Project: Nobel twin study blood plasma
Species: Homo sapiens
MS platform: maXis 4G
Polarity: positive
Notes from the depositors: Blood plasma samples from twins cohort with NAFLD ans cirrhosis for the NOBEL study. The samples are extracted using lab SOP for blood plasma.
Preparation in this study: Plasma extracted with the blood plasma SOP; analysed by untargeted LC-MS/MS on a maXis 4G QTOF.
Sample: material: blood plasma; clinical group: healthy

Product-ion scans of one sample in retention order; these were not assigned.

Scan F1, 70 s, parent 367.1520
mz | height
144.087 | 136
146.062 | 385
146.859 | 93
147.064 | 144
159.983 | 155
166.091 | 264
169.080 | 136
170.060 | 140
188.036 | 89
188.070 | 999
189.041 | 97
191.067 | 179
199.098 | 120
202.086 | 140
203.050 | 552
205.039 | 198
205.099 | 470
222.042 | 163
229.094 | 152
230.086 | 268
253.003 | 113
261.052 | 128
265.005 | 140
277.064 | 89
313.122 | 89
319.144 | 148
337.203 | 295
355.086 | 144

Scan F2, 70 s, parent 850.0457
mz | height
177.010 | 93
185.119 | 96
188.072 | 102
203.038 | 90
211.049 | 90
227.937 | 96
247.942 | 99
263.959 | 152
301.956 | 93
319.923 | 198
332.029 | 90
359.022 | 90
374.910 | 99
384.041 | 99
428.051 | 93
430.105 | 119
431.943 | 107
469.244 | 121
491.136 | 113
492.050 | 110
504.017 | 90
508.122 | 107
617.165 | 110
685.581 | 93
697.012 | 124
807.992 | 999
809.019 | 220
850.034 | 158

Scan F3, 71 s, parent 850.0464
mz | height
188.071 | 99
205.105 | 108
226.013 | 117
234.079 | 126
246.915 | 129
269.035 | 111
275.910 | 105
339.939 | 159
365.102 | 102
391.108 | 117
395.042 | 105
485.019 | 102
499.541 | 162
509.131 | 132
515.964 | 102
566.009 | 111
566.579 | 105
580.009 | 168
633.134 | 123
675.973 | 123
714.599 | 108
729.102 | 102
807.742 | 117
807.872 | 117
808.002 | 999
809.000 | 153
824.027 | 108
850.049 | 171

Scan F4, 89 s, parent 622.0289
mz | height
131.957 | 24
225.927 | 25
227.928 | 33
228.909 | 32
229.919 | 22
243.937 | 19
245.935 | 51
247.931 | 36
267.942 | 43
269.937 | 23
274.934 | 23
287.948 | 26
288.929 | 30
289.944 | 33
309.951 | 21
311.947 | 31
331.957 | 24
349.962 | 23
351.961 | 21
393.968 | 41
413.984 | 26
415.967 | 24
455.983 | 20
475.989 | 26
477.988 | 39
540.010 | 115
558.013 | 71
622.028 | 999

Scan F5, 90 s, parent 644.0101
mz | height
154.867 | 119
169.015 | 212
172.878 | 131
196.895 | 165
205.096 | 157
218.980 | 229
294.999 | 161
313.811 | 131
318.118 | 152
332.888 | 110
353.948 | 161
362.012 | 152
366.889 | 123
376.047 | 148
382.980 | 174
421.982 | 157
444.090 | 140
452.825 | 106
464.044 | 110
491.522 | 144
512.150 | 102
520.894 | 152
531.002 | 207
556.069 | 152
577.092 | 131
612.140 | 131
624.063 | 110
644.009 | 999

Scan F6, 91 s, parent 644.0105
mz | height
83.023 | 113
118.063 | 101
188.067 | 101
205.099 | 119
208.961 | 82
220.873 | 92
240.902 | 76
298.032 | 82
303.066 | 70
347.086 | 116
396.036 | 89
402.098 | 95
426.010 | 82
440.849 | 73
443.974 | 61
466.485 | 110
485.003 | 76
489.047 | 140
489.235 | 76
496.978 | 82
500.987 | 107
520.390 | 107
524.912 | 92
554.171 | 92
583.429 | 67
615.072 | 82
627.606 | 86
644.007 | 999

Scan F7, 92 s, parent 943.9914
mz | height
242.922 | 83
249.059 | 59
250.068 | 63
306.863 | 72
308.918 | 55
347.147 | 59
352.025 | 57
375.062 | 77
377.824 | 59
385.905 | 111
388.091 | 48
401.946 | 52
458.057 | 46
480.044 | 72
496.018 | 52
576.991 | 48
580.840 | 70
592.869 | 48
671.096 | 66
678.887 | 63
679.917 | 90
688.902 | 50
701.094 | 48
718.954 | 48
776.537 | 57
816.955 | 55
923.010 | 44
943.992 | 999

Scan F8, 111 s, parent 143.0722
mz | height
82.072 | 100
84.957 | 91
106.032 | 106
107.953 | 108
113.961 | 211
117.058 | 134
124.955 | 120
126.091 | 83
143.071 | 999

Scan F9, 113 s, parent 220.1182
mz | height
81.063 | 54
85.067 | 66
88.073 | 64
90.055 | 385
94.072 | 42
114.983 | 40
116.032 | 90
118.921 | 52
121.067 | 40
124.059 | 49
149.000 | 49
149.024 | 42
157.017 | 52
165.005 | 46
169.953 | 48
175.083 | 90
176.102 | 52
178.997 | 42
181.072 | 79
182.164 | 63
183.039 | 67
184.093 | 125
185.100 | 103
201.040 | 46
202.107 | 296
204.882 | 55
213.990 | 42
220.120 | 999

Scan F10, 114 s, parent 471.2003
mz | height
93.045 | 79
110.070 | 476
123.052 | 81
130.067 | 84
144.083 | 107
160.097 | 135
164.108 | 81
170.079 | 95
178.018 | 86
178.060 | 81
205.096 | 302
212.876 | 81
225.099 | 95
227.071 | 86
279.135 | 91
292.113 | 86
293.207 | 81
294.989 | 114
296.025 | 98
296.150 | 237
298.004 | 139
317.112 | 277
324.148 | 174
325.138 | 107
325.173 | 114
345.093 | 102
389.798 | 102
471.200 | 999

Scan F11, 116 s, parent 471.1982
mz | height
83.063 | 121
110.071 | 465
130.047 | 127
146.062 | 110
156.043 | 85
159.092 | 132
160.073 | 78
165.073 | 70
170.058 | 75
188.071 | 165
192.952 | 75
216.110 | 92
224.924 | 70
231.048 | 68
234.994 | 62
261.056 | 75
265.117 | 145
268.152 | 62
277.023 | 70
287.110 | 76
296.145 | 101
317.123 | 92
324.151 | 152
325.156 | 106
334.139 | 219
342.163 | 90
358.034 | 78
471.203 | 999

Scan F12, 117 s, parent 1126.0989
mz | height
144.082 | 53
146.061 | 162
188.070 | 999
189.075 | 97
205.097 | 904
206.102 | 81
227.083 | 102
249.059 | 61
922.012 | 301
943.993 | 79

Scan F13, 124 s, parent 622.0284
mz | height
118.061 | 29
146.061 | 28
170.060 | 32
188.071 | 260
189.074 | 48
205.098 | 296
206.100 | 46
210.918 | 25
227.923 | 32
243.941 | 37
245.939 | 43
248.983 | 26
265.941 | 25
267.943 | 44
274.933 | 51
279.063 | 22
311.954 | 29
331.957 | 41
393.965 | 53
413.980 | 71
422.112 | 25
447.129 | 34
455.993 | 36
475.987 | 50
477.984 | 38
540.007 | 114
558.019 | 51
622.029 | 999

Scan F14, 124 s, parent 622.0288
mz | height
146.060 | 28
188.070 | 125
205.097 | 146
226.912 | 19
227.073 | 20
227.933 | 23
243.940 | 37
244.936 | 19
245.934 | 76
248.988 | 20
249.929 | 23
254.927 | 34
267.936 | 25
269.933 | 23
274.927 | 22
287.949 | 46
288.925 | 19
292.921 | 24
351.958 | 32
353.952 | 23
373.970 | 19
393.970 | 44
415.967 | 23
455.986 | 30
475.997 | 27
477.988 | 36
540.007 | 89
622.029 | 999

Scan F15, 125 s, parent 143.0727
mz | height
81.069 | 29
89.038 | 32
97.967 | 24
98.985 | 16
103.058 | 37
113.046 | 45
113.962 | 54
115.058 | 52
116.050 | 63
117.054 | 28
127.093 | 27
140.050 | 32
143.073 | 999

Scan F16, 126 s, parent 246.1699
mz | height
85.029 | 270
86.029 | 88
86.962 | 88
90.945 | 150
128.064 | 118
129.002 | 103
132.106 | 88
144.012 | 85
144.082 | 250
145.085 | 106
146.062 | 191
160.066 | 79
163.074 | 97
174.985 | 76
176.978 | 94
186.933 | 94
187.100 | 420
187.965 | 109
188.069 | 999
188.100 | 76
189.067 | 103
197.147 | 115
201.003 | 100
209.127 | 126
212.092 | 76
222.018 | 109
233.926 | 126
246.171 | 643

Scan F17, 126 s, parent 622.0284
mz | height
164.963 | 16
175.035 | 19
185.946 | 16
204.975 | 25
210.919 | 41
212.915 | 58
225.928 | 22
227.924 | 42
228.908 | 21
229.929 | 24
232.920 | 26
245.937 | 33
249.938 | 26
271.928 | 19
274.933 | 33
289.942 | 36
290.928 | 47
331.962 | 24
349.963 | 22
393.973 | 20
394.961 | 16
433.989 | 19
448.932 | 16
475.988 | 31
477.992 | 65
540.004 | 134
558.011 | 44
622.028 | 999

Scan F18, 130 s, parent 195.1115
mz | height
81.054 | 24
87.042 | 43
93.020 | 36
98.062 | 50
117.076 | 25
126.876 | 27
131.000 | 25
133.088 | 35
134.883 | 24
135.042 | 116
140.047 | 27
153.037 | 27
154.961 | 16
157.087 | 34
159.066 | 30
159.953 | 36
165.014 | 31
172.054 | 28
172.988 | 31
179.098 | 18
195.112 | 999

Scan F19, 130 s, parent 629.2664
mz | height
110.072 | 169
159.093 | 154
166.057 | 80
169.078 | 164
196.085 | 74
200.875 | 103
203.053 | 105
210.104 | 101
224.996 | 114
246.981 | 91
278.127 | 74
296.149 | 145
297.152 | 78
306.120 | 91
307.147 | 95
316.128 | 89
324.141 | 257
329.050 | 110
415.858 | 103
422.117 | 76
435.191 | 78
436.197 | 76
446.000 | 80
469.073 | 82
513.078 | 105
552.097 | 103
611.244 | 84
629.267 | 999

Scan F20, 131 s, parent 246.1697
mz | height
85.027 | 756
86.031 | 82
118.066 | 99
139.077 | 96
144.073 | 99
146.061 | 501
148.068 | 133
159.031 | 85
162.990 | 99
169.095 | 110
181.075 | 102
184.972 | 82
186.080 | 139
187.095 | 175
188.072 | 911
188.099 | 147
189.082 | 93
189.111 | 85
191.067 | 108
192.963 | 178
206.099 | 85
206.987 | 91
220.002 | 96
221.981 | 130
228.156 | 108
229.219 | 96
237.033 | 108
246.171 | 999

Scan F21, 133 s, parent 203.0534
mz | height
97.966 | 118
118.958 | 53
123.012 | 53
123.042 | 55
134.109 | 63
143.074 | 96
144.083 | 154
146.059 | 413
160.058 | 50
174.100 | 42
177.009 | 58
178.985 | 53
179.973 | 59
180.045 | 58
181.038 | 63
187.081 | 51
188.070 | 999
203.056 | 130

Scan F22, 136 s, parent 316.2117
mz | height
95.086 | 84
102.090 | 129
115.037 | 97
123.118 | 355
128.106 | 103
128.982 | 82
135.007 | 84
149.057 | 95
152.057 | 92
155.985 | 89
158.176 | 76
165.135 | 89
167.080 | 116
176.092 | 195
194.119 | 124
205.078 | 100
207.066 | 95
213.005 | 84
213.080 | 84
250.939 | 82
259.104 | 110
269.113 | 89
277.993 | 84
281.020 | 79
297.088 | 84
309.016 | 103
314.054 | 105
316.214 | 999

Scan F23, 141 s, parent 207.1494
mz | height
81.071 | 75
88.038 | 66
92.062 | 71
95.048 | 66
106.067 | 75
120.032 | 64
122.096 | 154
124.102 | 79
129.090 | 83
136.050 | 826
146.026 | 60
147.064 | 68
148.052 | 237
149.012 | 79
160.051 | 88
162.003 | 41
165.008 | 79
167.066 | 81
184.962 | 49
189.077 | 229
190.029 | 71
190.061 | 663
191.088 | 83
207.150 | 999

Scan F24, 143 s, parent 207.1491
mz | height
77.038 | 25
95.047 | 27
97.006 | 20
102.958 | 20
107.085 | 20
116.967 | 17
119.068 | 23
122.096 | 77
123.100 | 55
125.003 | 28
133.972 | 18
135.076 | 25
136.049 | 54
143.959 | 14
146.003 | 20
148.063 | 20
150.094 | 20
160.035 | 24
166.976 | 18
174.020 | 30
182.036 | 37
189.066 | 23
190.064 | 106
207.149 | 999

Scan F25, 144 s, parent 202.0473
mz | height
85.048 | 84
87.032 | 105
105.031 | 168
105.957 | 63
113.962 | 66
114.982 | 84
115.963 | 89
118.943 | 92
127.030 | 87
132.081 | 84
134.963 | 79
136.955 | 100
141.961 | 95
142.069 | 66
146.059 | 124
146.991 | 63
153.036 | 116
155.107 | 74
156.996 | 76
157.053 | 60
159.969 | 121
168.075 | 76
177.985 | 66
183.971 | 113
185.989 | 66
187.119 | 97
193.079 | 121
202.049 | 999

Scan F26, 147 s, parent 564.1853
mz | height
79.055 | 108
110.070 | 105
141.156 | 85
148.053 | 310
148.088 | 97
176.084 | 422
177.971 | 135
185.127 | 97
221.091 | 88
245.028 | 94
247.977 | 100
265.042 | 108
286.989 | 103
314.981 | 103
337.178 | 126
365.192 | 129
374.119 | 105
382.924 | 129
388.154 | 999
389.158 | 293
390.153 | 334
413.663 | 103
439.257 | 114
440.975 | 88
462.710 | 149
475.160 | 85
535.097 | 88
564.189 | 938

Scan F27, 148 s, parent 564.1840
mz | height
129.104 | 141
141.016 | 148
148.051 | 229
148.091 | 225
176.081 | 999
177.086 | 175
180.097 | 138
182.084 | 172
196.086 | 121
232.985 | 182
239.104 | 141
249.045 | 141
262.987 | 111
265.937 | 172
291.030 | 158
301.086 | 114
318.034 | 131
319.033 | 124
321.215 | 114
338.193 | 121
371.116 | 114
387.139 | 114
388.152 | 340
390.149 | 447
441.021 | 145
493.255 | 124
545.981 | 151
564.178 | 629

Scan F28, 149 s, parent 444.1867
mz | height
111.048 | 59
133.061 | 45
145.061 | 123
153.027 | 37
163.119 | 39
165.056 | 60
173.006 | 38
190.063 | 54
191.071 | 138
197.097 | 48
229.039 | 37
229.156 | 62
232.986 | 88
255.095 | 53
265.023 | 63
268.153 | 368
269.154 | 78
270.161 | 38
294.137 | 48
295.107 | 50
313.203 | 38
327.148 | 45
358.982 | 38
377.011 | 55
398.213 | 38
436.530 | 38
441.297 | 41
444.188 | 999

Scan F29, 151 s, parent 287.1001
mz | height
76.042 | 58
97.076 | 58
131.096 | 58
139.015 | 42
151.048 | 60
155.030 | 48
155.139 | 73
165.985 | 55
169.060 | 45
174.987 | 53
181.014 | 48
181.092 | 65
195.088 | 95
199.029 | 60
200.085 | 66
212.075 | 53
212.102 | 45
218.074 | 43
225.088 | 43
233.155 | 53
244.978 | 63
254.163 | 57
263.027 | 57
268.001 | 48
281.003 | 160
282.008 | 47
285.175 | 60
287.097 | 999

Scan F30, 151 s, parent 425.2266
mz | height
84.048 | 173
84.081 | 178
110.072 | 515
120.079 | 338
130.051 | 226
138.068 | 231
138.083 | 169
150.082 | 191
155.088 | 213
169.063 | 178
171.098 | 169
177.056 | 200
178.062 | 186
195.086 | 204
205.070 | 298
207.914 | 204
208.056 | 209
217.044 | 218
232.987 | 200
233.988 | 191
249.113 | 195
250.073 | 182
268.154 | 244
273.076 | 173
320.070 | 195
332.188 | 160
416.219 | 235
425.227 | 999

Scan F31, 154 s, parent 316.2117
mz | height
81.071 | 67
102.092 | 666
115.037 | 40
123.116 | 148
124.120 | 35
171.097 | 148
193.144 | 51
212.970 | 32
231.019 | 30
316.213 | 999

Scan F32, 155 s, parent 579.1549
mz | height
139.073 | 61
171.099 | 67
178.051 | 49
183.042 | 75
193.106 | 75
195.086 | 49
212.986 | 68
221.089 | 54
237.081 | 55
270.011 | 72
282.212 | 49
300.333 | 51
301.001 | 81
301.074 | 999
302.083 | 123
303.062 | 55
338.203 | 48
416.962 | 59
441.046 | 48
451.034 | 52
482.107 | 49
502.122 | 55
517.600 | 77
521.066 | 51
534.169 | 56
556.031 | 65
560.921 | 59
576.182 | 48

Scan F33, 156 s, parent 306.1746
mz | height
110.068 | 400
114.129 | 377
115.025 | 266
116.070 | 355
120.036 | 400
130.065 | 540
143.108 | 311
152.046 | 266
159.092 | 577
163.001 | 474
170.061 | 266
184.007 | 562
185.161 | 311
188.071 | 348
192.097 | 296
204.044 | 400
217.039 | 570
227.133 | 289
229.093 | 303
245.186 | 459
247.087 | 296
277.166 | 481
281.010 | 363
285.097 | 281
288.157 | 289
304.020 | 281
304.226 | 326
306.177 | 999

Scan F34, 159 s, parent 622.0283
mz | height
186.962 | 31
212.915 | 29
225.933 | 37
226.983 | 26
227.924 | 22
228.908 | 41
245.931 | 36
246.923 | 29
247.931 | 31
248.916 | 25
266.928 | 20
267.942 | 32
269.936 | 43
274.933 | 26
287.945 | 38
290.926 | 33
291.938 | 26
311.942 | 28
329.955 | 25
331.952 | 38
351.958 | 44
352.943 | 22
415.972 | 31
455.988 | 35
477.992 | 50
540.006 | 128
558.020 | 27
622.029 | 999

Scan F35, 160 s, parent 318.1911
mz | height
77.003 | 169
83.087 | 374
85.029 | 999
85.063 | 228
96.091 | 228
97.103 | 187
111.081 | 187
113.094 | 158
124.086 | 257
140.145 | 140
157.086 | 572
164.012 | 134
169.042 | 251
199.029 | 239
208.112 | 152
212.178 | 193
225.169 | 222
226.970 | 181
237.038 | 234
239.089 | 239
257.241 | 415
259.124 | 187
262.991 | 169
271.088 | 152
273.049 | 310
275.050 | 204
288.088 | 175
316.215 | 421

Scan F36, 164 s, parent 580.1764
mz | height
120.062 | 47
148.050 | 71
156.946 | 42
167.027 | 46
176.083 | 187
183.046 | 54
205.108 | 85
276.181 | 40
276.866 | 41
301.072 | 999
302.073 | 50
303.072 | 152
337.042 | 52
338.966 | 46
372.111 | 51
404.178 | 53
501.365 | 60
506.895 | 47
517.574 | 50
580.179 | 185

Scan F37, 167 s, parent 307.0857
mz | height
93.068 | 78
121.102 | 80
124.081 | 72
136.040 | 108
148.051 | 130
149.061 | 74
157.992 | 72
163.120 | 65
176.017 | 59
177.046 | 74
179.042 | 113
184.012 | 124
186.030 | 119
187.072 | 76
192.945 | 78
200.993 | 72
202.105 | 63
204.038 | 175
205.048 | 93
232.970 | 63
241.108 | 82
246.151 | 69
268.001 | 69
278.074 | 80
281.004 | 63
302.203 | 91
305.255 | 80
307.090 | 999

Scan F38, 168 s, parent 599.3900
mz | height
121.027 | 101
125.138 | 99
162.079 | 111
184.165 | 296
186.122 | 86
216.124 | 590
218.232 | 79
220.152 | 286
229.107 | 86
248.960 | 86
252.122 | 84
260.986 | 101
298.199 | 96
301.072 | 111
321.166 | 197
328.108 | 89
356.203 | 99
371.106 | 84
381.261 | 79
385.035 | 86
385.265 | 84
434.013 | 81
440.246 | 91
458.133 | 84
469.130 | 89
506.058 | 84
551.258 | 113
599.393 | 999

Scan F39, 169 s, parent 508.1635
mz | height
102.056 | 205
120.081 | 286
127.085 | 179
137.106 | 149
154.047 | 145
154.068 | 999
178.054 | 192
185.017 | 201
215.957 | 166
254.102 | 137
263.214 | 188
268.130 | 141
273.008 | 171
276.887 | 149
301.078 | 470
329.093 | 158
330.133 | 154
331.953 | 158
335.105 | 137
346.048 | 213
352.104 | 145
368.071 | 158
370.148 | 196
400.150 | 137
417.071 | 141
435.054 | 149
502.215 | 141
505.033 | 149

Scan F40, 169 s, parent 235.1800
mz | height
84.965 | 158
86.096 | 581
87.099 | 366
117.996 | 97
123.955 | 118
128.987 | 134
148.954 | 118
175.012 | 130
176.991 | 142
179.107 | 130
179.135 | 102
192.054 | 110
211.993 | 97
233.081 | 252
235.182 | 999

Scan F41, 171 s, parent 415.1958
mz | height
86.096 | 999
110.070 | 288
115.038 | 292
117.058 | 234
131.836 | 229
132.104 | 556
147.062 | 219
159.091 | 643
165.074 | 200
167.096 | 195
176.080 | 234
180.085 | 185
202.112 | 443
203.111 | 278
209.130 | 219
216.131 | 380
218.105 | 258
219.131 | 794
238.077 | 283
301.081 | 307
313.122 | 200
317.049 | 234
324.146 | 404
349.676 | 210
406.192 | 429
406.696 | 200
413.192 | 351
413.262 | 190

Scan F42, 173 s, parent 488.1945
mz | height
86.097 | 196
120.951 | 77
140.913 | 90
181.100 | 92
183.955 | 97
203.050 | 90
206.120 | 90
210.112 | 951
212.892 | 92
230.162 | 104
242.934 | 87
267.098 | 82
289.069 | 82
301.073 | 999
302.050 | 111
302.077 | 280
302.951 | 111
317.041 | 131
320.042 | 109
322.087 | 97
323.165 | 106
335.052 | 82
342.991 | 102
353.807 | 87
386.991 | 82
402.185 | 119
415.497 | 126
447.221 | 80

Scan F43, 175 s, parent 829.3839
mz | height
122.096 | 105
123.082 | 98
159.094 | 285
162.090 | 121
165.075 | 131
169.072 | 131
170.060 | 95
189.059 | 108
210.262 | 95
210.964 | 92
300.156 | 149
312.127 | 116
318.117 | 105
323.062 | 139
324.141 | 195
403.172 | 92
435.192 | 128
441.016 | 113
453.218 | 121
457.188 | 98
468.110 | 92
469.761 | 98
475.199 | 118
524.478 | 98
664.033 | 98
740.983 | 95
811.362 | 105
829.387 | 999

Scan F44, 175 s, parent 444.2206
mz | height
99.085 | 66
107.049 | 78
116.104 | 149
131.008 | 64
133.064 | 196
137.033 | 75
140.067 | 64
185.089 | 69
193.108 | 66
218.100 | 71
221.069 | 81
224.021 | 76
229.146 | 71
233.073 | 68
251.181 | 86
255.118 | 120
263.085 | 66
268.191 | 650
269.197 | 200
270.112 | 63
278.002 | 88
307.009 | 91
309.014 | 64
324.917 | 68
335.230 | 66
368.231 | 69
433.151 | 64
444.221 | 999

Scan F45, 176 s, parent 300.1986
mz | height
81.069 | 55
84.082 | 47
102.091 | 394
123.117 | 250
145.048 | 64
159.064 | 109
193.138 | 964
202.106 | 239
206.141 | 47
216.123 | 212
234.178 | 41
300.198 | 999

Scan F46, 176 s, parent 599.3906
mz | height
83.023 | 102
84.080 | 79
102.088 | 79
129.104 | 79
148.051 | 77
202.110 | 231
209.083 | 113
216.131 | 113
266.090 | 85
334.976 | 88
339.227 | 98
357.111 | 96
358.047 | 79
385.272 | 136
426.156 | 77
437.092 | 81
437.122 | 113
458.697 | 106
481.913 | 73
488.157 | 85
489.039 | 75
494.599 | 75
509.617 | 85
518.096 | 73
523.261 | 94
540.842 | 88
576.333 | 148
599.390 | 999

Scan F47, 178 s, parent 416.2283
mz | height
82.073 | 31
89.059 | 56
101.022 | 25
115.034 | 24
123.118 | 169
132.101 | 32
133.084 | 49
139.037 | 28
145.051 | 99
154.020 | 30
178.119 | 33
202.107 | 209
203.113 | 58
216.133 | 54
217.123 | 28
228.129 | 33
230.113 | 30
246.050 | 32
254.985 | 26
289.045 | 27
293.009 | 25
296.154 | 26
297.052 | 25
332.995 | 25
351.125 | 26
353.017 | 25
413.737 | 27
416.227 | 999

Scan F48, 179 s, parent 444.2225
mz | height
97.990 | 66
116.106 | 89
127.049 | 56
133.083 | 97
191.088 | 60
191.104 | 89
201.125 | 57
202.104 | 76
215.071 | 72
215.138 | 76
216.120 | 86
225.977 | 70
230.007 | 57
245.078 | 76
245.149 | 98
268.189 | 357
271.181 | 62
284.187 | 69
285.181 | 66
296.147 | 59
326.193 | 57
334.728 | 141
362.140 | 57
435.375 | 67
441.789 | 440
442.289 | 486
442.703 | 60
444.223 | 999

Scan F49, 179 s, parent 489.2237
mz | height
90.949 | 46
110.072 | 400
120.083 | 61
179.103 | 50
188.074 | 90
201.022 | 51
205.013 | 53
205.095 | 116
211.132 | 54
212.118 | 99
241.098 | 71
244.035 | 47
252.729 | 47
253.969 | 67
255.022 | 47
257.137 | 321
265.977 | 98
268.115 | 62
285.134 | 598
286.135 | 268
308.979 | 49
342.094 | 47
352.159 | 78
378.033 | 51
459.251 | 55
471.213 | 117
472.216 | 71
489.227 | 999

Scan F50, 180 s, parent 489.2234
mz | height
110.070 | 310
116.069 | 70
120.081 | 88
130.067 | 107
133.087 | 83
138.066 | 64
188.068 | 90
205.096 | 115
211.141 | 61
212.118 | 125
213.110 | 64
257.141 | 237
258.142 | 319
285.132 | 536
295.115 | 61
303.148 | 92
305.024 | 64
324.142 | 142
329.020 | 63
352.173 | 63
363.033 | 93
387.986 | 61
402.112 | 64
413.740 | 64
471.187 | 78
486.190 | 71
487.119 | 76
489.228 | 999

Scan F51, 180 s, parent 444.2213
mz | height
106.050 | 112
123.007 | 77
133.104 | 128
141.019 | 81
155.080 | 83
202.105 | 174
220.107 | 79
225.136 | 77
229.090 | 85
259.887 | 77
267.107 | 118
268.187 | 432
269.197 | 122
310.201 | 105
316.149 | 74
321.208 | 83
332.217 | 74
361.097 | 81
366.156 | 77
367.265 | 85
369.174 | 77
374.166 | 93
408.008 | 114
408.200 | 165
441.787 | 455
442.162 | 85
442.298 | 238
444.222 | 999
